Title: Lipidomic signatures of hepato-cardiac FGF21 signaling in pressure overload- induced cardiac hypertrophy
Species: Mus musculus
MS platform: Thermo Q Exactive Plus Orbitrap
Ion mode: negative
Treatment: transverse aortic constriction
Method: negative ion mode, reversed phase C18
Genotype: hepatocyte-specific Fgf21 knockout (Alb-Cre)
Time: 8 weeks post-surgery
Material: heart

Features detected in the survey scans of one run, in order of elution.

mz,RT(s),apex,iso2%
166.0498,1139,6.7e4,-
343.0231,1139,6.6e4,-
169.0071,1139,6.4e4,-
173.0445,1139,6.2e4,-
221.0926,1139,6.1e4,-
237.0913,1139,6.0e4,-
555.0665,1139,6.0e4,-
193.0974,1139,5.9e4,-
491.0174,1139,5.9e4,-
170.8322,1140,3.1e5,-
184.0970,1140,2.8e5,-
197.8514,1140,2.7e5,-
168.8351,1140,2.3e5,-
167.8765,1140,2.1e5,-
195.8544,1140,1.9e5,-
172.8292,1140,1.8e5,-
169.8761,1140,1.8e5,-
206.9720,1140,1.8e5,-
258.1098,1140,1.8e5,-
160.9103,1140,1.7e5,-
158.9106,1140,1.7e5,-
188.0919,1140,1.6e5,-
190.0864,1140,1.6e5,-
241.1192,1140,1.4e5,-
200.1033,1140,1.3e5,-
201.0873,1140,1.3e5,-
197.0023,1140,1.1e5,-
199.8489,1140,1.0e5,-
226.1193,1140,9.5e4,-
239.0145,1140,8.7e4,-
245.0043,1140,8.6e4,-
207.1132,1140,8.6e4,-
216.0872,1140,8.4e4,-
165.0658,1140,7.9e4,-
172.0605,1140,7.7e4,-
341.1095,1140,7.7e4,-
170.0812,1140,7.2e4,-
173.0921,1140,6.9e4,-
171.0065,1140,6.7e4,-
224.9982,1140,6.7e4,-
